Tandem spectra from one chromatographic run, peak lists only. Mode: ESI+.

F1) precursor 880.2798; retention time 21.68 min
237.059	21
238.143	6
239.161	7
311.096	3
609.129	4
830.261	20
831.163	100

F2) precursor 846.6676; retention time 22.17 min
104.107	8
146.982	19
163.176	5
184.073	100
506.358	9
522.818	5
530.360	21
531.361	10
610.597	9
611.601	6
641.582	7
663.563	14
787.555	24
846.657	12

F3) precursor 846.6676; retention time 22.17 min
506.432	5
507.550	6
530.430	27
531.534	8
629.709	5
663.686	7
664.657	10
704.733	6
786.961	11
787.607	100
788.594	75
816.240	5
833.782	6
837.146	18

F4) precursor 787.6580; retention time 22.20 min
184.025	100
185.008	26
186.136	6
769.681	22

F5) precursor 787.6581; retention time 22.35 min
184.013	100
185.017	25
186.018	6
769.631	19

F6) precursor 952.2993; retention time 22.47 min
237.048	38
238.011	6
311.086	6
607.082	7
608.121	4
681.119	17
682.133	10
902.668	25
903.365	100
904.031	87
904.905	11

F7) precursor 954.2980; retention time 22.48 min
163.060	4
223.064	6
237.079	100
238.080	25
239.076	17
311.098	5

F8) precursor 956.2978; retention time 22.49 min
163.060	5
223.064	5
237.079	100
238.080	40
239.076	46
240.077	8
311.097	4
313.095	4

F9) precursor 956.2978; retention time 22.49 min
237.003	10
238.057	6
239.051	8
683.229	3
684.219	3
685.183	4
905.124	3
906.306	21
907.171	100

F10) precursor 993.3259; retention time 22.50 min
459.432	30
488.255	16
693.278	21
703.488	15
737.177	27
739.338	17
836.702	39
859.832	21
879.716	16
933.437	47
947.932	38
962.489	24
975.115	15
976.654	100

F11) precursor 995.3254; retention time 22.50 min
696.375	13
742.594	13
809.428	44
811.475	19
833.627	22
881.616	16
882.977	15
910.386	43
917.882	14
927.394	26
935.208	53
935.954	18
968.468	17
977.630	100

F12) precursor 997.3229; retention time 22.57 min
546.366	42
547.457	77
620.389	25
744.441	25
756.284	76
757.331	61
810.500	26
861.607	29
912.667	19
927.571	24
934.630	26
937.415	100
952.583	26
978.765	19

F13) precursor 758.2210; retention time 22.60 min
147.066	18
149.045	72
221.084	49
225.043	33
239.095	16
281.051	100
285.010	16
299.062	77
341.018	75
344.976	20
355.070	45
359.029	61
415.037	58
429.088	15

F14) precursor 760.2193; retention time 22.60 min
149.045	100
184.073	75
221.084	62
281.051	100
282.051	40
283.049	53
299.062	77
341.018	61
343.016	45
355.070	42
359.028	48
361.026	38
415.037	38
417.035	57

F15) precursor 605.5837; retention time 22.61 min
299.226	77
345.392	4
346.314	71
569.663	7
570.517	100
588.445	92

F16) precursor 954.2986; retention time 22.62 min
163.060	4
207.068	3
223.064	5
237.079	100
238.080	24
239.076	19
311.097	5

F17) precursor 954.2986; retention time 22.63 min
237.017	14
238.081	3
683.242	7
903.303	3
904.358	15
905.210	100

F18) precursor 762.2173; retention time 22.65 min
149.045	16
151.041	6
184.073	100
221.084	8
281.051	12
282.051	7
283.049	14
294.315	6
299.061	8
301.059	10
343.016	11
361.027	9
417.034	8
638.584	19

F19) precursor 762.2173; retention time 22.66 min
183.993	63
280.982	31
282.018	22
283.003	40
283.990	10
284.955	12
301.071	11
430.098	10
431.008	22
433.040	20
505.052	34
506.041	28
507.027	40
638.550	100

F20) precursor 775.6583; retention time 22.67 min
184.052	100
185.068	26
186.002	7
756.633	6
757.649	16

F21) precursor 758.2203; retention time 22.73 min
147.066	17
149.045	66
184.073	25
221.084	53
225.043	27
239.095	17
281.051	100
299.062	75
341.018	73
344.977	17
355.070	49
359.029	60
415.037	58
429.089	19

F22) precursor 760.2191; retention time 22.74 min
149.045	24
184.073	100
221.084	14
225.043	9
281.051	26
283.048	10
299.062	18
301.059	10
341.018	14
343.015	10
355.070	9
359.028	11
415.038	9
417.035	13

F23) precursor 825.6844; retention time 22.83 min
184.015	100
184.951	5
642.635	3
764.588	5
765.589	19
766.546	30
807.677	20

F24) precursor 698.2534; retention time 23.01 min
147.066	13
149.045	48
167.055	7
207.032	18
209.012	4
221.084	100
225.043	63
239.095	34
281.051	41
295.103	33
299.062	29
313.114	3
355.070	10
369.122	15

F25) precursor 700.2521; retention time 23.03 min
147.066	18
149.045	61
207.032	19
221.084	100
222.085	28
223.081	34
225.043	72
226.043	19
227.039	22
239.095	32
281.051	36
283.048	20
295.103	22
299.062	28

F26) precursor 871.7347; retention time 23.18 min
528.190	9
688.376	69
689.434	20
809.109	8
811.716	19
812.487	100
813.480	71
825.260	17
826.132	9
827.175	8
835.797	11
852.628	25
853.753	20
854.688	25

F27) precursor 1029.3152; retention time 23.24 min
163.061	4
223.064	7
237.079	100
238.080	40
239.076	23
240.077	4
311.099	4

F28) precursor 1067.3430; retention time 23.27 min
417.200	15
747.750	14
886.386	13
889.217	15
890.934	12
900.812	21
954.145	22
955.396	14
956.574	25
1008.566	18
1010.905	53
1011.811	22
1012.688	100
1033.086	26

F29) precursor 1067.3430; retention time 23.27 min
845.210	6
849.803	4
899.656	4
931.776	6
955.523	33
956.205	4
963.769	4
979.110	4
987.107	11
1008.527	4
1011.638	100
1031.521	5
1048.968	7
1050.052	6

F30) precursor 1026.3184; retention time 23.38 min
223.064	7
237.079	100
311.098	5

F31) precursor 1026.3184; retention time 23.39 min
237.029	13
311.210	3
681.191	5
755.068	8
976.033	9
977.148	100

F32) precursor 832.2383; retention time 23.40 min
149.045	33
221.084	49
225.043	18
239.095	16
266.999	10
281.051	45
285.010	21
299.062	35
341.018	28
344.976	9
355.070	100
359.029	20
400.985	11
415.037	26

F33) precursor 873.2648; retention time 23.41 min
184.044	4
309.283	6
637.264	6
692.577	9
710.500	22
711.566	17
812.739	12
813.485	53
814.620	27
826.552	6
835.635	23
854.498	100
855.582	69
856.501	4

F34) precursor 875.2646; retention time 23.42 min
104.107	4
146.982	4
184.073	34
652.595	6
662.529	7
674.519	4
692.540	100
815.603	3
816.518	4
856.592	3

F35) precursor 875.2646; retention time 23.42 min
639.311	7
692.477	100
693.110	4
712.389	4
815.542	19
816.563	17
835.577	8
836.508	7
856.538	8
857.575	4

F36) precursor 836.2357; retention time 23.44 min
146.982	13
652.600	100
653.604	19
776.594	32
777.596	7

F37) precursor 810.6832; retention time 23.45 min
146.982	17
184.073	40
264.269	6
626.584	50
627.588	100
750.576	21
751.580	53

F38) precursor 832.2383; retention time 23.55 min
149.045	40
184.073	29
221.084	54
225.043	21
239.095	17
266.999	13
281.051	50
285.010	28
299.062	41
341.018	24
355.070	100
359.029	22
400.985	14
415.037	25

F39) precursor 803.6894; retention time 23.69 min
184.004	100
184.939	19
185.972	4
784.639	21
785.576	10

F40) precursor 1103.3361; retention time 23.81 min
163.061	5
207.069	4
223.064	9
225.044	3
237.079	100
238.080	36
239.076	23
240.077	4
311.099	4
312.099	3

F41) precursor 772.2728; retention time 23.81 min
147.066	14
149.045	51
167.056	6
207.032	18
209.011	5
221.084	100
225.043	63
239.095	36
281.051	39
285.009	3
295.103	19
299.062	29
355.070	12
369.122	6

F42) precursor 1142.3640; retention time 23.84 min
445.157	31
498.367	100
695.731	34
770.493	34
801.564	23
876.435	51
938.967	35
1002.344	31
1006.609	52
1089.262	68
1103.802	35
1120.782	35
1123.796	33
1124.778	88

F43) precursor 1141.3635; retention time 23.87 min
429.222	39
465.918	41
742.735	39
752.618	38
815.596	50
865.912	43
934.788	53
1060.421	56
1081.853	50
1082.687	100
1084.083	63
1089.563	91
1102.694	41
1123.836	59

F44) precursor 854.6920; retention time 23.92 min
184.005	100
185.053	12
794.497	6
795.665	8
836.750	5

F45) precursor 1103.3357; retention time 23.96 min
237.102	4
831.239	4
832.247	6
1052.909	11
1054.101	100

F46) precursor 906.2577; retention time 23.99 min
149.045	45
184.073	67
221.084	72
225.043	38
239.095	23
281.051	51
285.010	28
299.062	38
341.018	77
355.070	100
359.029	63
400.985	19
415.037	22
429.089	34

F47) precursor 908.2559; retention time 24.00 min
149.045	80
221.084	100
225.043	61
281.051	58
285.010	39
299.062	46
341.018	80
342.018	37
343.016	41
355.070	95
356.071	48
357.068	51
359.029	66
361.026	36

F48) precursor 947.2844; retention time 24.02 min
125.036	64
127.831	59
169.034	59
180.025	56
184.074	100
201.849	71
278.005	68
286.310	76
401.062	57
551.461	64
614.132	61
771.358	68
859.137	71
929.166	60

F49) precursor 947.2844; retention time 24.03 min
574.406	33
678.171	16
809.498	16
811.171	21
812.830	18
886.481	59
887.592	24
888.846	30
911.721	31
912.519	20
928.565	100
929.868	55
930.610	16
936.978	31

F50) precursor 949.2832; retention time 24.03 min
424.286	17
548.509	18
550.019	13
672.710	23
809.857	19
814.539	29
843.636	17
858.708	14
881.292	28
889.564	72
894.729	17
899.655	18
930.631	61
931.671	100

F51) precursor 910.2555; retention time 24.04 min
149.045	81
221.084	88
223.081	50
225.043	57
281.051	48
299.061	46
341.017	57
342.016	55
343.015	84
355.070	70
356.069	55
357.068	100
359.030	54
361.026	64

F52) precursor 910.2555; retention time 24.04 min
281.157	9
341.035	12
342.139	12
343.013	22
355.146	27
356.002	22
357.107	37
358.088	13
359.063	14
429.063	39
430.152	38
431.098	100
432.099	38
433.038	26

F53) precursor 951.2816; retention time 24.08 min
306.006	22
475.191	13
548.446	100
549.518	27
643.964	12
739.900	15
866.499	48
891.576	61
892.661	29
910.641	15
915.787	23
932.586	29
933.694	21
934.700	14

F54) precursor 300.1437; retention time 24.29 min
138.023	14
168.183	9
179.008	5
199.936	5
211.250	14
247.294	6
251.867	25
253.148	4
254.247	3
282.188	100
283.286	47
286.144	8

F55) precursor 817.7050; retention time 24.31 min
184.028	100
185.045	31
186.048	9
799.660	32

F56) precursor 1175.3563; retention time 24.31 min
154.978	6
223.064	9
237.079	100
238.081	23
239.076	16
296.719	6
311.095	6
327.963	6
331.083	6
546.760	7
805.233	6
902.815	6
1040.982	6
1055.558	6

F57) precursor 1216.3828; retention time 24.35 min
526.315	30
681.568	33
770.484	54
876.123	68
924.967	37
971.543	46
1020.648	39
1055.962	52
1089.632	30
1155.307	33
1174.316	48
1182.452	38
1198.469	35
1199.690	100

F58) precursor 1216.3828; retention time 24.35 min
608.180	66
614.334	39
617.905	37
789.269	95
875.345	88
884.078	73
1055.003	71
1083.866	42
1086.798	78
1100.102	57
1156.878	39
1165.946	53
1197.756	88
1198.819	100

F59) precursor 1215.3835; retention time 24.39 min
866.628	70
877.635	42
903.547	40
930.646	45
952.979	41
967.463	39
1020.639	40
1154.437	66
1155.645	59
1166.942	91
1179.757	72
1196.931	100
1197.785	73
1198.465	45

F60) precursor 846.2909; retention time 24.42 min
147.066	11
149.045	47
167.055	6
184.073	13
207.032	18
209.012	5
221.084	100
225.043	64
239.095	32
281.051	38
295.103	20
299.062	28
355.070	12
369.122	6

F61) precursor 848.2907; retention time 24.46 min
147.066	14
149.045	52
207.032	22
221.084	100
222.085	27
223.081	23
225.043	67
226.043	17
227.039	14
239.095	35
281.051	34
283.049	11
295.103	19
299.062	26

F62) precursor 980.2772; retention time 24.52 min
147.066	20
149.045	78
207.032	20
221.084	94
225.043	57
239.095	33
281.051	100
285.010	36
299.062	78
341.018	88
355.070	96
359.029	80
415.037	52
429.089	26

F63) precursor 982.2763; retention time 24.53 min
149.045	79
221.084	96
225.043	65
239.095	30
281.051	100
285.010	29
299.062	62
300.062	26
341.017	61
343.015	37
355.070	64
357.068	36
359.029	58
415.037	27

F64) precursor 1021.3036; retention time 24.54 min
319.305	16
709.317	34
741.478	17
883.453	15
927.785	49
937.666	15
961.941	46
962.726	64
963.728	17
986.638	28
988.995	18
991.994	18
1003.993	73
1004.853	100

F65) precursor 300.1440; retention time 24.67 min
168.125	25
169.972	18
179.086	11
193.053	9
213.084	6
227.086	16
233.139	14
239.906	25
242.083	5
264.173	13
265.026	18
273.176	7
282.284	68
283.132	100

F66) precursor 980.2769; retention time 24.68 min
149.045	81
221.084	92
225.043	62
239.095	23
266.999	17
281.051	100
285.010	38
299.061	71
341.017	99
355.070	98
359.028	79
400.984	22
415.037	44
429.088	27

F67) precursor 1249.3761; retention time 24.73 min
223.064	11
237.079	100
238.080	19
239.076	9
281.053	5
340.003	4
624.143	4
659.205	4
992.222	4
995.560	4
1006.264	4
1039.059	4
1053.900	4
1222.305	5

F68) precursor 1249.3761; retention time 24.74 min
905.110	3
978.141	6
979.128	11
1200.470	29
1201.153	100
1201.791	3

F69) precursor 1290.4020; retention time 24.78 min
883.574	25
1154.432	31
1199.812	30
1227.720	47
1230.983	51
1238.709	63
1242.711	26
1245.042	46
1252.928	21
1254.821	32
1266.201	50
1271.981	100
1272.891	76
1273.581	33

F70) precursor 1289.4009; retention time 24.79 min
922.698	33
954.534	23
1027.920	28
1121.743	21
1137.615	21
1206.579	26
1227.748	30
1228.832	49
1232.798	27
1237.832	37
1238.606	29
1253.405	57
1270.823	80
1271.838	100

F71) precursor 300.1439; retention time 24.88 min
108.996	8
168.883	15
200.223	38
206.040	12
211.071	17
245.141	10
254.100	23
255.209	27
258.324	7
265.094	20
271.959	13
282.062	97
283.256	100
284.160	15

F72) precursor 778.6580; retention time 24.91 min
146.982	9
171.121	6
209.012	20
221.048	54
225.007	10
227.022	13
237.043	100
239.058	66
243.016	12
253.037	57
255.053	31
271.048	27
627.605	5
654.614	96

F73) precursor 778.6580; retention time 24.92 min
654.545	6
731.425	5
743.465	100
760.669	8
761.547	13

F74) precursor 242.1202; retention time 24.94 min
169.143	4
181.886	100
182.977	10
195.922	4
200.095	9
224.266	11
225.225	5

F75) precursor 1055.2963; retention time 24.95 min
149.045	89
221.084	100
225.043	61
239.095	30
266.999	26
281.051	87
282.052	30
285.009	39
299.062	66
341.018	53
355.070	85
356.070	40
357.067	34
359.029	50

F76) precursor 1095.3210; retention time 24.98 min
735.728	13
783.480	9
837.853	9
951.914	9
958.817	9
982.026	25
1033.983	13
1036.128	32
1037.031	17
1038.201	15
1059.972	17
1077.024	22
1077.812	100
1078.761	70

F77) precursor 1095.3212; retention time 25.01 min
330.303	22
787.521	16
813.628	20
862.874	14
981.873	15
1034.819	16
1035.922	34
1037.029	38
1059.187	27
1074.995	33
1075.900	26
1076.965	68
1077.852	100
1085.304	20

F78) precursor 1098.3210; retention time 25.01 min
554.503	30
793.598	31
803.452	28
860.710	47
908.108	31
985.001	30
1013.548	37
1037.854	88
1040.836	43
1054.019	49
1074.922	64
1077.598	58
1079.651	100
1080.678	86

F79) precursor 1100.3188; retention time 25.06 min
898.947	24
927.762	29
957.682	24
1011.818	33
1026.757	36
1039.850	74
1040.738	51
1049.720	23
1051.005	65
1069.831	27
1074.839	78
1075.659	34
1081.934	100
1082.784	33

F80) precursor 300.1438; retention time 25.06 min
114.131	27
128.021	21
136.991	17
172.933	15
195.246	15
223.106	31
225.106	21
226.250	17
239.971	26
240.937	15
254.264	17
265.149	34
282.132	100
283.167	87

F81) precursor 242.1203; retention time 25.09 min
181.898	100
182.997	9
199.910	10
224.182	14
225.158	9

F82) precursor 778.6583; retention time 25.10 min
146.982	13
209.012	23
211.025	6
221.048	59
225.006	12
227.023	13
237.043	100
239.059	59
243.017	10
253.038	54
255.054	27
271.049	29
654.615	69
659.232	5

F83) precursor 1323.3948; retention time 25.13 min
195.084	3
223.063	13
225.042	4
237.079	100
238.080	31
239.076	19
311.102	8
314.391	4
333.781	3
557.209	4
592.944	3
761.850	4
763.431	3
1116.756	4

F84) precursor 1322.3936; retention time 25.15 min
829.073	3
977.095	6
1051.109	16
1272.590	38
1273.216	100

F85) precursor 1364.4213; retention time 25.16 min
698.645	72
753.351	43
895.964	42
1029.351	39
1051.643	62
1055.950	49
1160.058	45
1261.787	46
1264.003	68
1301.963	61
1305.014	75
1318.221	53
1345.843	89
1346.871	100

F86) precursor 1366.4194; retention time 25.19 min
699.689	20
855.865	29
937.903	26
1180.390	21
1194.204	27
1234.897	34
1281.785	28
1292.133	27
1303.975	18
1306.013	23
1307.565	40
1308.717	22
1347.882	100
1348.819	20

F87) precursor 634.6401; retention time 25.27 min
252.269	10
253.272	12
254.276	3
264.269	75
265.272	100
266.274	27
282.279	17
283.282	24
284.285	7
368.389	6
369.392	3
616.636	14
634.643	6

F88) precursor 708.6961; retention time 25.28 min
409.292	7
411.403	18
435.431	7
603.693	9
622.842	7
632.534	100
648.365	15
649.503	6
650.542	56
663.520	8
673.506	41
690.485	55
691.470	45
699.640	7

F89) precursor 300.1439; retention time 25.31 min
97.036	7
114.105	27
128.037	29
139.064	11
168.077	16
210.077	39
213.257	21
223.195	7
265.139	37
270.130	8
272.316	14
282.164	58
283.200	100
283.811	22

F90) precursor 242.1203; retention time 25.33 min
169.044	9
181.915	100
183.023	13
183.976	4
196.124	4
199.983	5
223.244	4
224.165	12
225.130	7

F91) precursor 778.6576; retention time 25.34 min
209.011	23
221.048	67
225.006	14
227.022	14
237.043	100
239.058	70
253.037	64
255.053	25
264.268	44
265.272	28
271.047	31
491.338	11
654.615	64
760.580	14

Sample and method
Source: Homo sapiens
Acquired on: LTQ Velos ETD
Material: blood plasma
Method: LC-MS/MS lipidomics positive mode
Clinical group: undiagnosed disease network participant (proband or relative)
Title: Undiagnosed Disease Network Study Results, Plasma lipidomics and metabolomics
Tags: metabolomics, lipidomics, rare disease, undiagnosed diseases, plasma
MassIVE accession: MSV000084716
